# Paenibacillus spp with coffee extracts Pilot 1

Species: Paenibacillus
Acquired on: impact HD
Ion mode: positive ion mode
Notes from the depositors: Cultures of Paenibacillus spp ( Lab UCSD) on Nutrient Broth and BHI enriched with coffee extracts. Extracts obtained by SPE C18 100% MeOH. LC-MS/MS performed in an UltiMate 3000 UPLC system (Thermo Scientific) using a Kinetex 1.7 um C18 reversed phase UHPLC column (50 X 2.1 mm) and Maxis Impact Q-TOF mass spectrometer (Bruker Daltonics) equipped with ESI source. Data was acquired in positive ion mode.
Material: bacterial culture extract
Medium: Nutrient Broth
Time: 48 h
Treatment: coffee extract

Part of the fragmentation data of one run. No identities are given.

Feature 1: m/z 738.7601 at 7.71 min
mz_array = [116.1159, 172.9593, 176.9908, 519.2567, 587.5475, 723.9870, 724.2492, 735.4891, 735.8910, 738.7585];
intensity_array = [0.18, 0.13, 0.11, 0.23, 0.13, 0.13, 0.14, 0.10, 0.16, 1.00];

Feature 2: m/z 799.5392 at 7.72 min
mz_array = [782.0424, 782.2901, 782.5421, 782.7912, 796.5494, 796.8015, 797.0522, 797.3028, 797.5507, 797.8069];
intensity_array = [0.31, 0.49, 0.44, 0.29, 0.58, 0.94, 1.00, 0.68, 0.37, 0.15];

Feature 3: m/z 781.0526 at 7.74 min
mz_array = [116.1156, 415.9347, 454.9628, 473.9803, 554.3724, 583.3908, 647.3642, 738.5101, 738.7570, 739.0097];
intensity_array = [0.52, 0.49, 0.52, 0.50, 0.93, 0.55, 0.97, 0.69, 0.95, 1.00];

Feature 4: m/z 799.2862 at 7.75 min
mz_array = [782.0392, 782.2889, 782.5416, 782.7910, 783.0404, 796.5486, 796.8002, 797.0502, 797.3018, 797.5507];
intensity_array = [0.35, 0.48, 0.48, 0.30, 0.19, 0.60, 0.92, 1.00, 0.66, 0.33];

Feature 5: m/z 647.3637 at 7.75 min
mz_array = [104.9626, 172.9574, 176.0455, 184.8700, 186.9766, 608.4210, 609.4191, 610.4279, 644.6102, 647.3633];
intensity_array = [0.05, 0.04, 0.02, 0.03, 0.05, 0.13, 0.05, 0.02, 0.02, 1.00];

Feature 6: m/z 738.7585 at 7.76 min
mz_array = [172.9590, 186.9744, 240.9537, 254.9689, 519.2545, 520.2565, 724.2479, 724.4998, 735.1012, 738.7567];
intensity_array = [0.11, 0.16, 0.15, 0.13, 0.44, 0.15, 0.23, 0.21, 0.11, 1.00];

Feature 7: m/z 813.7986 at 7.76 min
mz_array = [782.2905, 782.5378, 796.5490, 796.8017, 797.0497, 797.3041, 811.0600, 811.3115, 811.5616, 811.8126];
intensity_array = [0.36, 0.38, 0.48, 0.84, 0.92, 0.57, 0.62, 0.98, 1.00, 0.84];

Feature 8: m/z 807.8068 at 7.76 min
mz_array = [782.5444, 782.7867, 789.5345, 793.5448, 796.5443, 796.7943, 797.0500, 797.2993, 804.5474, 807.8073];
intensity_array = [0.15, 0.16, 0.13, 0.18, 0.26, 0.44, 0.31, 0.21, 0.13, 1.00];

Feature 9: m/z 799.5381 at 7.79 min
mz_array = [782.0385, 782.2908, 782.5406, 782.7915, 796.5493, 796.8021, 797.0517, 797.3025, 797.5507, 797.8018];
intensity_array = [0.32, 0.51, 0.47, 0.30, 0.64, 0.98, 1.00, 0.79, 0.33, 0.21];

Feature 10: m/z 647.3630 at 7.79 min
mz_array = [104.9654, 172.9594, 184.8694, 186.9736, 214.9489, 240.9528, 608.4224, 609.4251, 645.5534, 647.3629];
intensity_array = [0.10, 0.09, 0.11, 0.09, 0.09, 0.11, 0.63, 0.23, 0.15, 1.00];

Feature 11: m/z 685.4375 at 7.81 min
mz_array = [158.9408, 184.8693, 214.9499, 254.9689, 519.2577, 647.3646, 648.3571, 685.4370];
intensity_array = [0.01, 0.01, 0.01, 0.01, 0.02, 0.01, 0.01, 1.00];

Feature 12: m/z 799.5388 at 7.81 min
mz_array = [782.0391, 782.2901, 782.5410, 782.7915, 796.5501, 796.8005, 797.0529, 797.3022, 797.5522, 797.8032];
intensity_array = [0.27, 0.41, 0.39, 0.28, 0.63, 0.93, 1.00, 0.72, 0.40, 0.18];

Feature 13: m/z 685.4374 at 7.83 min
mz_array = [104.9633, 172.9589, 186.9772, 214.9517, 240.9517, 254.9707, 519.2543, 647.3615, 683.4271, 685.4372];
intensity_array = [0.01, 0.01, 0.01, 0.01, 0.01, 0.01, 0.01, 0.01, 0.01, 1.00];

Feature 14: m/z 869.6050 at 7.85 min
mz_array = [782.5441, 854.8438, 855.0991, 855.5948, 855.8426, 866.3461, 866.5952, 866.8484, 867.1019, 869.6042];
intensity_array = [0.27, 0.28, 0.22, 0.17, 0.16, 0.32, 0.32, 0.30, 0.17, 1.00];

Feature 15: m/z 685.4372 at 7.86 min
mz_array = [104.9642, 176.9954, 186.9767, 519.2596, 647.3607, 685.4369];
intensity_array = [0.01, 0.01, 0.01, 0.01, 0.01, 1.00];

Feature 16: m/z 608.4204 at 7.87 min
mz_array = [104.9637, 166.9888, 172.9588, 176.0437, 176.9921, 186.9762, 240.9504, 254.9628, 311.1341, 608.4204];
intensity_array = [0.07, 0.04, 0.08, 0.03, 0.03, 0.05, 0.05, 0.05, 0.03, 1.00];

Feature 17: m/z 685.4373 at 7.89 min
mz_array = [104.9647, 186.9733, 214.9507, 240.9508, 519.2557, 647.3697, 685.4369];
intensity_array = [0.01, 0.01, 0.01, 0.01, 0.01, 0.01, 1.00];

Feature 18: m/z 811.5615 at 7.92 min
mz_array = [782.2864, 796.5514, 796.8049, 797.0543, 797.3033, 797.5527, 807.8090, 808.0607, 808.3052, 811.5630];
intensity_array = [0.41, 0.62, 0.73, 0.82, 0.67, 0.36, 0.66, 0.82, 0.65, 1.00];

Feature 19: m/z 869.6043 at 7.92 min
mz_array = [782.5434, 855.0956, 855.3457, 855.5882, 866.0997, 866.3485, 866.5942, 866.8423, 867.0920, 869.6046];
intensity_array = [0.24, 0.24, 0.20, 0.37, 0.21, 0.23, 0.39, 0.48, 0.22, 1.00];

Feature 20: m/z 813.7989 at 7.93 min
mz_array = [782.2938, 796.5496, 796.8027, 797.0523, 797.3013, 811.0623, 811.3099, 811.5630, 811.8120, 812.0655];
intensity_array = [0.30, 0.54, 0.71, 0.65, 0.49, 0.55, 0.99, 1.00, 0.77, 0.49];

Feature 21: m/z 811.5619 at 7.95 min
mz_array = [782.5447, 796.5487, 796.7999, 797.0499, 797.3000, 807.8075, 808.0569, 808.3090, 808.5558, 811.5626];
intensity_array = [0.23, 0.47, 0.65, 1.00, 0.36, 0.49, 0.76, 0.57, 0.34, 0.83];

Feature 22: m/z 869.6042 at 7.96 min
mz_array = [796.8006, 855.0914, 855.3414, 855.5964, 866.0975, 866.3439, 866.5995, 866.8472, 867.0941, 869.6059];
intensity_array = [0.19, 0.29, 0.29, 0.17, 0.16, 0.26, 0.32, 0.20, 0.23, 1.00];

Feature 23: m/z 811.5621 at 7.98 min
mz_array = [782.2952, 796.5500, 796.8022, 797.0516, 797.3055, 807.8093, 808.0560, 808.3074, 808.5601, 811.5609];
intensity_array = [0.36, 0.58, 0.90, 0.83, 0.64, 0.67, 0.89, 0.73, 0.49, 1.00];

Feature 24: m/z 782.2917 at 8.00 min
mz_array = [435.2798, 438.2861, 473.9814, 513.0057, 525.8458, 583.3922, 670.4604, 699.9747, 780.5630, 782.2922];
intensity_array = [0.03, 0.02, 0.03, 0.02, 0.02, 0.03, 0.03, 0.03, 0.04, 1.00];

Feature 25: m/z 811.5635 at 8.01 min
mz_array = [782.5418, 796.5518, 796.8009, 797.0530, 797.3071, 807.8102, 808.0569, 808.3097, 808.5568, 811.5621];
intensity_array = [0.33, 0.69, 0.94, 1.00, 0.74, 0.61, 0.78, 0.69, 0.39, 0.90];

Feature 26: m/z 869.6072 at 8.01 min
mz_array = [782.5453, 796.7986, 855.0956, 855.3414, 855.5898, 866.3475, 866.5936, 866.8460, 867.3499, 869.6049];
intensity_array = [0.20, 0.20, 0.28, 0.24, 0.20, 0.42, 0.38, 0.29, 0.16, 1.00];

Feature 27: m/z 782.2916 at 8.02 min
mz_array = [438.2865, 473.9818, 512.6719, 532.0176, 554.3675, 738.5078, 738.7575, 739.0094, 767.5242, 782.2921];
intensity_array = [0.02, 0.02, 0.02, 0.03, 0.02, 0.03, 0.05, 0.05, 0.02, 1.00];

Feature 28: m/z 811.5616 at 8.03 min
mz_array = [796.5526, 796.8030, 797.0546, 797.3044, 797.5543, 807.8086, 808.0576, 808.3091, 808.5630, 811.5628];
intensity_array = [0.50, 0.71, 0.89, 0.49, 0.37, 0.79, 0.91, 0.60, 0.41, 1.00];

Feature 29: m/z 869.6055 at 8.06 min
mz_array = [782.5395, 796.8001, 854.8511, 855.0918, 855.3378, 866.0953, 866.3422, 866.5955, 866.8474, 869.6075];
intensity_array = [0.24, 0.23, 0.22, 0.39, 0.27, 0.22, 0.32, 0.36, 0.38, 1.00];

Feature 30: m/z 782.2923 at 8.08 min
mz_array = [380.2375, 409.2598, 415.9324, 493.3292, 728.5025, 738.5060, 738.7592, 739.0121, 765.5167, 782.2923];
intensity_array = [0.03, 0.03, 0.03, 0.02, 0.02, 0.03, 0.04, 0.03, 0.02, 1.00];

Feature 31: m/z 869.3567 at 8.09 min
mz_array = [854.8416, 855.0934, 855.3407, 855.5972, 866.0991, 866.3491, 866.5929, 866.8510, 867.0921, 869.3558];
intensity_array = [0.20, 0.32, 0.21, 0.25, 0.28, 0.23, 0.36, 0.37, 0.20, 1.00];

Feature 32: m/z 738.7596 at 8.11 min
mz_array = [186.9757, 254.9727, 268.9832, 438.2820, 519.2601, 520.2612, 641.4359, 699.4770, 735.6885, 738.7598];
intensity_array = [0.08, 0.14, 0.10, 0.12, 0.13, 0.08, 0.07, 0.07, 0.07, 1.00];

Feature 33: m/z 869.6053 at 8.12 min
mz_array = [811.5585, 854.8396, 855.0947, 855.3427, 855.5966, 866.3513, 866.5974, 866.8435, 867.0958, 869.6038];
intensity_array = [0.13, 0.19, 0.29, 0.15, 0.23, 0.28, 0.28, 0.25, 0.17, 1.00];

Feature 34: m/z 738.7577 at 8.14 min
mz_array = [172.9587, 186.9762, 254.9693, 435.2893, 454.9587, 467.3005, 519.2601, 724.7517, 735.4968, 738.7608];
intensity_array = [0.09, 0.08, 0.08, 0.07, 0.07, 0.11, 0.13, 0.08, 0.11, 1.00];

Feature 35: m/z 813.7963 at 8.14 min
mz_array = [796.5518, 796.7994, 797.0518, 797.3033, 797.5554, 811.0610, 811.3126, 811.5626, 811.8134, 812.0629];
intensity_array = [0.43, 0.63, 0.59, 0.54, 0.26, 0.63, 1.00, 1.00, 0.71, 0.34];

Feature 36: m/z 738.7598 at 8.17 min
mz_array = [240.9514, 254.9682, 396.9200, 415.9344, 519.2543, 724.5026, 735.3043, 735.4987, 735.8993, 738.7581];
intensity_array = [0.07, 0.07, 0.07, 0.09, 0.23, 0.08, 0.08, 0.09, 0.08, 1.00];

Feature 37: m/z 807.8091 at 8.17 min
mz_array = [493.3239, 793.2911, 793.3520, 793.5385, 796.5471, 796.8087, 797.0511, 797.3002, 805.5562, 807.8068];
intensity_array = [0.09, 0.12, 0.10, 0.12, 0.24, 0.34, 0.26, 0.11, 0.09, 1.00];

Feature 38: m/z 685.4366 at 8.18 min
mz_array = [683.4233, 685.4365];
intensity_array = [0.01, 1.00];

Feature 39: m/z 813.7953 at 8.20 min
mz_array = [796.5481, 796.8005, 797.0516, 797.2982, 797.5513, 811.0580, 811.3094, 811.5595, 811.8120, 812.0601];
intensity_array = [0.43, 0.59, 0.60, 0.41, 0.22, 0.56, 1.00, 0.86, 0.74, 0.39];

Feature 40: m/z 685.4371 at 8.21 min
mz_array = [685.4370];
intensity_array = [1.00];

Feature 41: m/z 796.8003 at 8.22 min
mz_array = [782.0418, 782.2900, 782.5410, 782.7928, 783.0414, 793.1443, 793.2909, 793.5477, 793.7994, 796.7989];
intensity_array = [0.21, 0.36, 0.42, 0.25, 0.11, 0.05, 0.07, 0.12, 0.04, 1.00];

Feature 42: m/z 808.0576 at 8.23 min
mz_array = [685.4403, 782.2889, 793.3008, 796.5468, 796.7980, 797.0483, 797.3016, 797.5522, 804.7590, 808.0573];
intensity_array = [0.13, 0.12, 0.11, 0.49, 0.45, 0.25, 0.13, 0.11, 0.10, 1.00];

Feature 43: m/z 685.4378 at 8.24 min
mz_array = [685.4374];
intensity_array = [1.00];

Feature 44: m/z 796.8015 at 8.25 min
mz_array = [782.0358, 782.2899, 782.5436, 782.7880, 783.0433, 783.2888, 793.3043, 793.5498, 793.7949, 796.8010];
intensity_array = [0.21, 0.36, 0.33, 0.25, 0.09, 0.05, 0.06, 0.10, 0.05, 1.00];

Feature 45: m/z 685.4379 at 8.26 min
mz_array = [685.4375];
intensity_array = [1.00];

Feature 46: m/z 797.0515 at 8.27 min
mz_array = [473.9785, 782.0419, 782.2896, 782.5394, 782.7909, 783.0441, 783.2918, 793.5589, 793.8002, 797.0511];
intensity_array = [0.03, 0.20, 0.34, 0.35, 0.28, 0.12, 0.04, 0.07, 0.05, 1.00];

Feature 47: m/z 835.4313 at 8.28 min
mz_array = [685.4369, 686.4402, 687.4442, 782.5385, 796.5458, 796.8004, 797.0497, 797.3007, 833.5779, 833.8262];
intensity_array = [1.00, 0.48, 0.11, 0.03, 0.07, 0.07, 0.07, 0.04, 0.05, 0.04];

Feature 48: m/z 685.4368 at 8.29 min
mz_array = [685.4362];
intensity_array = [1.00];

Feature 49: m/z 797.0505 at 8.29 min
mz_array = [782.0381, 782.2887, 782.5386, 782.7908, 783.0395, 783.2968, 793.2951, 793.5458, 793.9463, 797.0525];
intensity_array = [0.23, 0.36, 0.37, 0.23, 0.10, 0.06, 0.04, 0.08, 0.04, 1.00];

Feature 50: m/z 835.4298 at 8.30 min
mz_array = [685.4365, 686.4389, 687.4461, 796.5488, 796.7997, 797.0475, 797.3016, 833.3229, 833.5794];
intensity_array = [1.00, 0.48, 0.11, 0.05, 0.08, 0.06, 0.04, 0.03, 0.03];

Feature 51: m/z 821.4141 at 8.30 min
mz_array = [158.1315, 685.4367, 686.4385, 687.4452, 782.2896, 782.5407, 782.7888, 818.8153, 819.0609, 819.3129];
intensity_array = [0.11, 1.00, 0.49, 0.10, 0.12, 0.09, 0.06, 0.08, 0.11, 0.05];

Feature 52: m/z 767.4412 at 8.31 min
mz_array = [101.0421, 102.0989, 685.4358, 686.4395, 687.4406];
intensity_array = [0.03, 0.27, 1.00, 0.49, 0.10];

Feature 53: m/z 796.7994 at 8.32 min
mz_array = [782.0367, 782.2866, 782.5400, 782.7902, 783.0396, 793.0421, 793.2929, 793.5441, 793.7965, 796.7989];
intensity_array = [0.16, 0.36, 0.35, 0.26, 0.07, 0.04, 0.05, 0.09, 0.05, 1.00];

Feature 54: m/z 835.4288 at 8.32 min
mz_array = [685.4352, 686.4380, 687.4415, 796.5500, 796.7985, 797.0521, 833.3319];
intensity_array = [1.00, 0.45, 0.11, 0.03, 0.07, 0.05, 0.03];

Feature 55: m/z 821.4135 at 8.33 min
mz_array = [158.1314, 685.4362, 686.4376, 687.4425, 782.2866, 782.5388, 782.7908, 818.8134, 819.0642, 819.3121];
intensity_array = [0.09, 1.00, 0.50, 0.12, 0.08, 0.05, 0.04, 0.08, 0.05, 0.04];

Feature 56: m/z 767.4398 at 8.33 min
mz_array = [101.0425, 102.0986, 685.4356, 686.4403, 687.4478];
intensity_array = [0.03, 0.28, 1.00, 0.51, 0.11];

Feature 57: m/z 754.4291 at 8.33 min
mz_array = [685.4358, 686.4396, 687.4413];
intensity_array = [1.00, 0.38, 0.11];

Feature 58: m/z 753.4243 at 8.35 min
mz_array = [88.0809, 685.4360, 686.4389, 687.4419];
intensity_array = [0.07, 1.00, 0.53, 0.11];

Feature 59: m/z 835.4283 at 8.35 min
mz_array = [685.4354, 686.4383, 687.4431, 833.3220];
intensity_array = [1.00, 0.48, 0.10, 0.03];

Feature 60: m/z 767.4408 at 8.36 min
mz_array = [102.0987, 685.4359, 686.4376, 687.4433];
intensity_array = [0.22, 1.00, 0.50, 0.11];

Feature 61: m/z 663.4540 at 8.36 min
mz_array = [439.1957, 440.1981, 495.2613, 496.2628, 551.3251, 552.3274, 553.3381, 607.3891, 608.3896, 663.4567];
intensity_array = [0.37, 0.13, 1.00, 0.40, 0.56, 0.24, 0.11, 0.29, 0.12, 0.08];

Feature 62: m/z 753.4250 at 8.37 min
mz_array = [88.0808, 685.4366, 686.4395, 687.4426];
intensity_array = [0.07, 1.00, 0.51, 0.11];

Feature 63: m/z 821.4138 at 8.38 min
mz_array = [158.1311, 685.4366, 686.4389, 687.4434, 782.0349, 782.2892, 782.5411, 782.7908, 818.8149, 819.0630];
intensity_array = [0.10, 1.00, 0.50, 0.12, 0.03, 0.05, 0.06, 0.04, 0.05, 0.04];

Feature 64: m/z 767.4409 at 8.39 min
mz_array = [102.0986, 685.4356, 686.4403, 687.4428];
intensity_array = [0.30, 1.00, 0.53, 0.13];

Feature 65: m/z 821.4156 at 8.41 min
mz_array = [158.1325, 685.4378, 686.4418, 687.4460, 782.2914, 782.5421, 782.7927, 818.8161, 819.0633, 819.3190];
intensity_array = [0.10, 1.00, 0.51, 0.12, 0.07, 0.07, 0.06, 0.06, 0.05, 0.04];

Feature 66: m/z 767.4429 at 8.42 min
mz_array = [101.0425, 102.0991, 685.4382, 686.4408, 687.4460];
intensity_array = [0.03, 0.27, 1.00, 0.46, 0.10];

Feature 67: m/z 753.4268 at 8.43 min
mz_array = [88.0816, 685.4387, 686.4407, 687.4442];
intensity_array = [0.08, 1.00, 0.49, 0.12];

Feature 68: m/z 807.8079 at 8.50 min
mz_array = [474.3106, 496.3248, 738.7474, 782.5435, 796.5475, 796.8049, 797.0532, 804.7592, 805.1511, 807.8094];
intensity_array = [0.06, 0.06, 0.07, 0.07, 0.25, 0.27, 0.34, 0.06, 0.08, 1.00];

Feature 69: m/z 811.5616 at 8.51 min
mz_array = [796.5493, 796.7985, 797.0539, 797.3027, 797.5517, 807.8077, 808.0566, 808.3099, 808.5640, 811.5609];
intensity_array = [0.54, 0.79, 0.71, 0.43, 0.31, 0.55, 0.65, 0.64, 0.40, 1.00];

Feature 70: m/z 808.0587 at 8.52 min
mz_array = [473.9791, 493.6544, 670.4584, 699.4789, 793.3057, 796.5497, 796.8005, 797.0523, 797.2985, 808.0591];
intensity_array = [0.14, 0.09, 0.10, 0.09, 0.09, 0.29, 0.53, 0.47, 0.14, 1.00];

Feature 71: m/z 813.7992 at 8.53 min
mz_array = [796.5509, 796.8000, 797.0491, 797.3029, 797.5524, 811.0600, 811.3112, 811.5601, 811.8109, 812.0618];
intensity_array = [0.30, 0.58, 0.52, 0.39, 0.21, 0.53, 1.00, 0.99, 0.69, 0.35];

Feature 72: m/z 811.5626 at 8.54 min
mz_array = [796.5521, 796.7994, 797.0516, 797.3038, 797.5553, 807.8067, 808.0586, 808.3104, 808.5587, 811.5604];
intensity_array = [0.64, 0.81, 0.84, 0.59, 0.31, 0.62, 0.83, 0.55, 0.36, 1.00];

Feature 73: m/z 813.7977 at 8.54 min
mz_array = [782.2885, 796.5497, 796.8011, 797.0508, 797.3006, 811.0577, 811.3099, 811.5614, 811.8121, 812.0604];
intensity_array = [0.21, 0.32, 0.59, 0.50, 0.38, 0.51, 1.00, 0.98, 0.64, 0.34];

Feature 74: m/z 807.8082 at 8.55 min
mz_array = [454.9638, 583.3885, 793.3508, 796.5486, 796.8018, 797.0538, 797.2998, 804.5537, 804.9545, 807.8084];
intensity_array = [0.11, 0.11, 0.15, 0.25, 0.36, 0.28, 0.17, 0.15, 0.15, 1.00];

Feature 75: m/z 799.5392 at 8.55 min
mz_array = [782.0361, 782.2917, 782.5392, 782.7925, 796.5497, 796.8005, 797.0519, 797.3024, 797.5518, 797.8024];
intensity_array = [0.13, 0.23, 0.16, 0.17, 0.61, 1.00, 0.91, 0.64, 0.37, 0.14];

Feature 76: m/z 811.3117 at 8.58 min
mz_array = [796.5493, 796.8001, 797.0512, 797.3013, 807.5563, 807.8077, 808.0575, 808.3080, 808.5618, 811.3118];
intensity_array = [0.55, 0.91, 0.78, 0.53, 0.30, 0.76, 0.78, 0.55, 0.39, 1.00];

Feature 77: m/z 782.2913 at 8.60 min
mz_array = [438.2814, 454.9611, 473.9771, 493.3245, 738.7627, 739.0156, 739.2632, 764.5231, 779.3041, 782.2897];
intensity_array = [0.04, 0.03, 0.03, 0.03, 0.05, 0.03, 0.03, 0.03, 0.03, 1.00];

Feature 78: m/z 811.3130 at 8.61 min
mz_array = [796.5508, 796.8010, 797.0524, 797.3034, 797.5518, 807.5515, 807.8099, 808.0590, 808.3076, 811.3107];
intensity_array = [0.46, 0.75, 0.64, 0.47, 0.35, 0.33, 0.77, 0.69, 0.54, 1.00];

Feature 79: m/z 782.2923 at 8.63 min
mz_array = [116.1180, 512.6713, 699.4797, 738.5055, 738.7556, 739.0120, 767.7717, 778.7869, 779.5374, 782.2914];
intensity_array = [0.04, 0.04, 0.05, 0.06, 0.08, 0.05, 0.04, 0.04, 0.04, 1.00];

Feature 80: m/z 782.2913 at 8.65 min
mz_array = [409.2606, 467.3041, 525.3502, 583.3923, 641.4355, 738.5074, 738.7587, 739.0067, 739.2656, 782.2927];
intensity_array = [0.04, 0.03, 0.03, 0.03, 0.05, 0.06, 0.09, 0.06, 0.04, 1.00];

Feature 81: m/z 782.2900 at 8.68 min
mz_array = [116.1159, 438.2812, 583.3884, 738.5034, 738.7537, 739.0108, 739.2524, 764.2784, 779.5331, 782.2913];
intensity_array = [0.05, 0.04, 0.05, 0.09, 0.07, 0.05, 0.05, 0.06, 0.04, 1.00];

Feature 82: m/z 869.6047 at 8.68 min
mz_array = [797.0487, 854.5939, 854.8375, 855.3446, 855.5941, 866.0899, 866.3525, 866.5971, 866.8494, 869.6077];
intensity_array = [0.13, 0.13, 0.16, 0.21, 0.20, 0.20, 0.20, 0.30, 0.28, 1.00];

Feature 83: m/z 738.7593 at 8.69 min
mz_array = [104.9660, 172.9589, 435.2791, 519.2574, 583.8882, 612.4138, 735.5026, 735.7007, 736.1034, 738.7567];
intensity_array = [0.06, 0.06, 0.07, 0.08, 0.06, 0.06, 0.07, 0.08, 0.07, 1.00];

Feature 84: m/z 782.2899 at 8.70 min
mz_array = [116.1173, 409.2583, 525.3474, 641.4376, 738.5063, 738.7551, 739.0035, 778.7897, 779.0347, 782.2899];
intensity_array = [0.05, 0.04, 0.05, 0.05, 0.06, 0.09, 0.06, 0.05, 0.04, 1.00];

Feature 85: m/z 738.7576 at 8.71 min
mz_array = [186.9762, 240.9559, 254.9645, 519.2589, 554.8759, 641.4333, 703.4206, 735.1016, 735.8929, 738.7556];
intensity_array = [0.07, 0.08, 0.07, 0.12, 0.06, 0.07, 0.07, 0.06, 0.06, 1.00];

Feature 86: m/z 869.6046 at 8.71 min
mz_array = [796.5525, 811.5685, 855.0964, 855.3384, 855.5958, 866.3520, 866.5973, 866.8428, 867.1002, 869.6054];
intensity_array = [0.14, 0.17, 0.14, 0.13, 0.14, 0.21, 0.39, 0.20, 0.13, 1.00];

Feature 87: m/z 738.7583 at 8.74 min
mz_array = [172.9607, 186.9727, 409.2557, 416.2748, 493.3210, 612.4085, 703.4271, 735.3077, 735.4995, 738.7560];
intensity_array = [0.10, 0.09, 0.09, 0.08, 0.08, 0.08, 0.09, 0.09, 0.08, 1.00];

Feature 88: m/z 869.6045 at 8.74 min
mz_array = [796.8060, 797.0522, 811.3162, 855.0920, 855.3467, 866.0966, 866.3369, 866.5959, 867.0924, 869.6027];
intensity_array = [0.13, 0.18, 0.12, 0.16, 0.15, 0.16, 0.22, 0.31, 0.17, 1.00];

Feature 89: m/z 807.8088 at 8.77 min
mz_array = [467.3037, 473.9716, 532.0166, 796.5504, 796.7971, 797.0494, 797.2961, 804.3043, 804.5442, 807.8098];
intensity_array = [0.09, 0.10, 0.09, 0.29, 0.27, 0.24, 0.17, 0.11, 0.09, 1.00];

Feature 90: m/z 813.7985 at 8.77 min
mz_array = [796.5501, 796.8013, 797.0522, 797.3022, 797.5522, 811.0605, 811.3094, 811.5627, 811.8126, 812.0611];
intensity_array = [0.30, 0.50, 0.49, 0.37, 0.20, 0.37, 0.81, 1.00, 0.54, 0.31];

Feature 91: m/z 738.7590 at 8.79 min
mz_array = [380.2392, 438.2837, 496.3209, 525.3553, 583.3926, 612.4045, 735.1039, 735.7001, 736.0997, 738.7558];
intensity_array = [0.06, 0.07, 0.07, 0.06, 0.08, 0.06, 0.09, 0.06, 0.08, 1.00];

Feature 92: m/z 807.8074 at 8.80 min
mz_array = [429.2762, 496.3265, 512.6722, 554.3689, 583.3958, 796.5464, 796.7988, 797.0491, 804.5496, 807.8082];
intensity_array = [0.07, 0.10, 0.08, 0.07, 0.10, 0.31, 0.43, 0.21, 0.10, 1.00];

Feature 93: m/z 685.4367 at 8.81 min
mz_array = [685.4363];
intensity_array = [1.00];

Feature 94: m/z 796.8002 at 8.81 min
mz_array = [641.4352, 782.0410, 782.2897, 782.5411, 782.7906, 783.0438, 783.2892, 793.5446, 793.7458, 796.7991];
intensity_array = [0.04, 0.11, 0.19, 0.19, 0.13, 0.07, 0.03, 0.04, 0.03, 1.00];

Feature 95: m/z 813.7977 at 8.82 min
mz_array = [796.5516, 796.8004, 797.0505, 797.3018, 797.5504, 811.0594, 811.3102, 811.5609, 811.8135, 812.0618];
intensity_array = [0.40, 0.55, 0.56, 0.40, 0.22, 0.68, 0.97, 1.00, 0.75, 0.41];

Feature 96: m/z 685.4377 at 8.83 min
mz_array = [685.4377];
intensity_array = [1.00];

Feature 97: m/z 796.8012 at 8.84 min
mz_array = [554.3665, 782.0364, 782.2910, 782.5415, 782.7896, 783.0408, 793.1379, 793.3474, 793.5403, 796.8002];
intensity_array = [0.03, 0.11, 0.18, 0.19, 0.11, 0.08, 0.03, 0.03, 0.04, 1.00];

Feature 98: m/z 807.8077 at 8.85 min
mz_array = [496.3289, 583.8933, 796.5507, 796.7989, 797.0503, 797.2960, 804.5607, 804.7587, 805.1492, 807.8066];
intensity_array = [0.08, 0.09, 0.25, 0.32, 0.21, 0.16, 0.12, 0.08, 0.09, 1.00];

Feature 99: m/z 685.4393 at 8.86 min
mz_array = [685.4387];
intensity_array = [1.00];

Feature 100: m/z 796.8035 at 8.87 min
mz_array = [473.9723, 512.6735, 782.0418, 782.2934, 782.5430, 782.7968, 783.0453, 793.3501, 793.5501, 796.8030];
intensity_array = [0.03, 0.04, 0.10, 0.17, 0.21, 0.10, 0.06, 0.04, 0.05, 1.00];
